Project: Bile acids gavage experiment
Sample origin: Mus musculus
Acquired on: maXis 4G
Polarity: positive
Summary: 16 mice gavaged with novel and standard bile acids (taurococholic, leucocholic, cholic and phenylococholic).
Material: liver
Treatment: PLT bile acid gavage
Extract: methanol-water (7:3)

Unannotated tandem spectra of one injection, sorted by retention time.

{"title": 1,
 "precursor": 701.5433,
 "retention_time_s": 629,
 "masses": [184.0762, 226.9518, 264.2668, 333.2029, 334.2064, 335.2163, 339.2913, 701.5439],
 "heights": [43, 169, 56, 1000, 181, 88, 40, 494]}

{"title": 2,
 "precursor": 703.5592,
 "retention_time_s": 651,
 "masses": [184.0725, 226.9511, 333.2016, 334.2044, 335.2153, 336.2174, 701.5427, 703.5584],
 "heights": [77, 266, 821, 172, 1000, 197, 333, 626]}

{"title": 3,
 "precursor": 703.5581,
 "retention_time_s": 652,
 "masses": [158.9619, 226.9506, 333.1984, 334.2045, 335.2151, 336.2153, 337.2215, 362.9222, 701.5406, 703.5559],
 "heights": [71, 176, 756, 132, 1000, 176, 57, 55, 296, 601]}

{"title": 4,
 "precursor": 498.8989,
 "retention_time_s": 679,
 "masses": [91.0089, 123.0836, 137.1063, 159.0167, 179.1221, 195.1644, 197.1461, 209.1457, 227.0238, 367.3322],
 "heights": [125, 109, 95, 651, 93, 145, 95, 135, 1000, 98]}

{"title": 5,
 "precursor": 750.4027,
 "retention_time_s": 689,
 "masses": [147.0262, 227.0258, 271.0610, 337.3320, 351.2746, 379.2916, 709.6085, 710.6122, 711.6103, 712.6102],
 "heights": [60, 101, 74, 62, 81, 71, 1000, 365, 346, 133]}

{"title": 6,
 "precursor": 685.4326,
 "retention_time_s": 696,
 "masses": [164.1318, 182.0936, 183.1264, 209.1897, 227.0241, 235.2021, 274.1558, 311.2441, 351.3026, 617.6993],
 "heights": [529, 435, 400, 394, 1000, 877, 406, 553, 459, 506]}

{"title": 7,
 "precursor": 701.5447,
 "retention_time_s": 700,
 "masses": [140.1286, 227.0232, 295.0328, 315.1178, 333.3094, 334.3138, 335.3221, 363.0410, 698.8101, 699.8497],
 "heights": [58, 302, 67, 63, 1000, 137, 738, 142, 80, 68]}

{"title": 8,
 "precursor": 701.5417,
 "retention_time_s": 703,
 "masses": [123.0858, 227.0210, 333.3081, 334.3133, 335.3246, 336.3266, 363.0396],
 "heights": [40, 170, 1000, 256, 247, 68, 49]}

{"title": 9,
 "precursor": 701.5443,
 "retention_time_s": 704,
 "masses": [135.0493, 227.0242, 333.3072, 334.3141, 335.3222],
 "heights": [65, 114, 1000, 147, 191]}

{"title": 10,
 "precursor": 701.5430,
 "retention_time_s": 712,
 "masses": [227.0272, 333.3093, 334.3133, 335.3287],
 "heights": [60, 1000, 226, 62]}

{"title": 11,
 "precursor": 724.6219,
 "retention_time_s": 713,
 "masses": [121.1072, 135.0480, 147.0355, 224.0316, 227.0249, 237.2165, 685.5558, 685.6575, 686.6616, 687.6801],
 "heights": [74, 148, 83, 62, 83, 84, 82, 1000, 392, 65]}

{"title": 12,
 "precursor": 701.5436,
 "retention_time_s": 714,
 "masses": [227.0253, 333.3095, 334.3138, 335.3235],
 "heights": [68, 1000, 225, 64]}

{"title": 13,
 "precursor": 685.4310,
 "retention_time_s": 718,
 "masses": [685.6514],
 "heights": [1000]}

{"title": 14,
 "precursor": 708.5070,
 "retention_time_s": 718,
 "masses": [495.4215, 496.4240, 551.5042, 552.4999, 553.5114, 607.5819, 608.5885, 609.5873, 663.6644, 664.6715],
 "heights": [616, 202, 885, 310, 94, 1000, 367, 109, 525, 298]}

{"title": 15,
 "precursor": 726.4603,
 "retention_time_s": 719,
 "masses": [685.6522, 686.6553, 687.6577],
 "heights": [1000, 442, 120]}

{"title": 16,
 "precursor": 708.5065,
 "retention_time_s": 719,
 "masses": [439.3434, 495.4219, 496.4272, 551.5051, 552.5089, 607.5865, 608.5894, 609.5861, 663.6647, 664.6722],
 "heights": [139, 836, 253, 976, 434, 1000, 398, 151, 811, 374]}

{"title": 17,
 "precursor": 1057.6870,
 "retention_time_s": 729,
 "masses": [91.0102, 159.0196, 227.0233, 305.1988, 393.3135, 393.3482, 396.3199, 397.3066, 399.3185, 982.4711],
 "heights": [102, 439, 1000, 68, 70, 85, 86, 113, 82, 79]}

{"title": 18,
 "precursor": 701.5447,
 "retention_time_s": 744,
 "masses": [159.0188, 227.0222, 237.1835, 277.2291, 311.2375, 333.3082, 334.3148, 335.3152],
 "heights": [55, 131, 55, 50, 58, 1000, 293, 59]}

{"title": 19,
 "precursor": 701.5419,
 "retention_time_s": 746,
 "masses": [105.1049, 227.0222, 325.2814, 333.2628, 333.3079, 334.3129, 335.3246, 373.3481, 420.3491, 699.7778],
 "heights": [46, 241, 58, 61, 1000, 178, 82, 46, 44, 64]}

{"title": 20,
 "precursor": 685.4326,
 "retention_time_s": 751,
 "masses": [124.0898, 135.0418, 209.1437, 237.1813, 295.2431, 315.2940, 317.3088, 343.3335, 501.4918, 615.7037],
 "heights": [440, 386, 422, 392, 615, 428, 488, 482, 416, 1000]}

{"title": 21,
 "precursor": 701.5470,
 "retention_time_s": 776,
 "masses": [227.0253, 315.2933, 316.2964, 333.3098, 334.3109, 683.7604, 684.7570],
 "heights": [72, 512, 122, 1000, 152, 98, 87]}

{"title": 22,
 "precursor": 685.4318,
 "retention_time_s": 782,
 "masses": [123.0828, 163.0505, 183.1247, 209.1543, 236.2554, 239.2017, 315.2918, 316.3051, 346.3529, 557.4987],
 "heights": [415, 504, 476, 442, 449, 476, 1000, 633, 408, 497]}

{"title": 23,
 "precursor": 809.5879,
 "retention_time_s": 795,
 "masses": [146.9832, 184.0739, 185.0767, 200.9524, 207.9948, 226.9492, 336.9218, 805.5474, 806.5474, 809.5908],
 "heights": [107, 1000, 120, 92, 60, 70, 84, 43, 47, 48]}

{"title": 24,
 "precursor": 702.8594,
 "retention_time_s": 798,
 "masses": [158.9666, 184.0737, 226.9515, 294.9379, 362.9251, 430.9159],
 "heights": [116, 231, 1000, 120, 147, 59]}
